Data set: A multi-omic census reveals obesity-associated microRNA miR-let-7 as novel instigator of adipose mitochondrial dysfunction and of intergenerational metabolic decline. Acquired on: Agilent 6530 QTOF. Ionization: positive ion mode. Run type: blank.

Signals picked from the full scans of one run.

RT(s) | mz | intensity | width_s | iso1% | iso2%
433 | 391.283 | 1.7e3 | 19 | - | -
433 | 129.019 | 1.1e3 | 2 | - | -
433 | 402.284 | 8.4e2 | 2 | - | -
433 | 287.152 | 7.9e2 | 2 | - | -
434 | 401.286 | 3.0e3 | 3 | - | -
434 | 340.358 | 2.9e3 | 53 | - | -
434 | 308.279 | 2.5e3 | 4 | - | -
434 | 418.297 | 7.9e2 | 2 | - | -
434 | 486.191 | 7.6e2 | 4 | - | -
434 | 357.263 | 3.2e3 | 4 | - | -
434 | 313.234 | 2.7e3 | 4 | - | -
434 | 551.372 | 8.7e2 | 3 | - | -
434 | 716.122 | 1.2e3 | 24 | 47 | -
434 | 694.144 | 1.1e3 | 7 | - | -
435 | 122.092 | 3.2e3 | 57 | - | -
435 | 959.968 | 1.7e3 | 14 | - | -
435 | 239.150 | 1.3e3 | 6 | - | -
435 | 332.328 | 9.7e2 | 8 | - | -
435 | 182.984 | 9.5e2 | 21 | - | -
435 | 118.120 | 9.4e2 | 17 | - | -
435 | 326.520 | 9.2e2 | 3 | - | -
435 | 243.134 | 1.3e3 | 5 | - | -
435 | 274.273 | 1.3e3 | 50 | - | -
435 | 106.085 | 1.1e3 | 5 | - | -
435 | 319.225 | 1.0e3 | 4 | - | -
435 | 434.197 | 8.4e2 | 4 | - | -
435 | 228.135 | 7.9e2 | 3 | - | -
435 | 215.121 | 7.8e2 | 5 | - | -
435 | 147.078 | 2.4e3 | 7 | - | -
435 | 140.995 | 1.3e3 | 4 | - | -
435 | 90.936 | 1.1e3 | 4 | - | -
435 | 454.374 | 1.0e3 | 4 | - | -
435 | 407.213 | 1.0e3 | 2 | - | -
435 | 195.127 | 1.0e3 | 4 | - | -
435 | 276.170 | 1.0e3 | 1 | - | -
435 | 309.135 | 9.6e2 | 4 | - | -
435 | 229.273 | 8.7e2 | 7 | - | -
435 | 281.174 | 8.7e2 | 3 | - | -
435 | 108.079 | 8.6e2 | 4 | - | -
435 | 150.111 | 8.2e2 | 3 | - | -
435 | 704.567 | 7.3e2 | 3 | - | -
436 | 173.078 | 1.1e3 | 7 | - | -
436 | 487.174 | 1.0e3 | 6 | - | -
436 | 150.029 | 1.1e3 | 5 | - | -
436 | 100.156 | 3.0e3 | 60 | - | -
436 | 415.300 | 1.8e3 | 5 | - | -
436 | 294.179 | 1.4e3 | 17 | - | -
436 | 215.127 | 8.8e2 | 5 | - | -
436 | 298.351 | 7.8e2 | 3 | - | -
437 | 410.348 | 1.8e3 | 4 | - | -
437 | 149.123 | 9.1e2 | 7 | - | -
437 | 107.967 | 7.7e2 | 4 | - | -
437 | 418.307 | 7.7e2 | 6 | - | -
437 | 343.374 | 7.5e2 | 11 | - | -
437 | 371.275 | 2.2e3 | 3 | - | -
437 | 366.322 | 1.9e3 | 5 | - | -
437 | 378.246 | 1.1e3 | 2 | - | -
437 | 329.196 | 1.0e3 | 2 | - | -
437 | 284.328 | 9.2e2 | 7 | - | -
438 | 384.214 | 1.2e3 | 3 | - | -
438 | 349.288 | 9.6e2 | 4 | - | -
438 | 678.480 | 9.4e2 | 5 | - | -
438 | 256.178 | 7.5e2 | 2 | - | -
438 | 135.002 | 8.1e2 | 10 | - | -
438 | 145.079 | 2.7e3 | 8 | - | -
438 | 128.151 | 1.0e3 | 12 | - | -
439 | 276.167 | 1.6e3 | 11 | - | -
439 | 327.250 | 1.1e3 | 4 | - | -
439 | 322.294 | 7.3e2 | 4 | - | -
439 | 114.067 | 2.0e3 | 3 | - | -
439 | 128.153 | 1.1e3 | 7 | - | -
439 | 239.155 | 9.0e2 | 3 | - | -
439 | 459.282 | 8.8e2 | 3 | - | -
440 | 263.077 | 2.9e3 | 26 | - | -
440 | 944.994 | 1.8e3 | 34 | - | -
440 | 978.606 | 1.4e3 | 6 | - | -
440 | 144.035 | 1.3e3 | 34 | - | -
440 | 983.565 | 7.9e2 | 4 | 72 | -
440 | 959.962 | 2.8e3 | 5 | - | -
440 | 159.024 | 2.4e3 | 2 | - | -
440 | 371.282 | 1.2e3 | 6 | - | -
440 | 406.203 | 2.4e3 | 53 | - | -
440 | 104.107 | 1.3e3 | 17 | - | -
440 | 426.317 | 1.1e3 | 7 | - | -
441 | 304.299 | 1.1e3 | 40 | - | -
441 | 979.622 | 7.6e2 | 3 | - | -
441 | 901.422 | 3.1e3 | 6 | 56 | 24
441 | 896.467 | 1.9e3 | 5 | 52 | 27
441 | 722.501 | 1.4e3 | 2 | 64 | -
441 | 897.465 | 1.1e3 | 6 | 46 | -
441 | 271.156 | 8.1e2 | 6 | - | -
442 | 357.276 | 1.3e3 | 8 | - | -
442 | 917.394 | 1.2e3 | 7 | - | -
442 | 448.348 | 1.1e3 | 25 | - | -
442 | 319.225 | 1.8e3 | 4 | - | -
442 | 415.297 | 1.3e3 | 3 | - | -
442 | 279.229 | 9.4e2 | 5 | - | -
442 | 694.137 | 9.0e2 | 3 | - | -
443 | 114.069 | 2.2e3 | 12 | - | -
443 | 141.960 | 1.1e3 | 22 | - | -
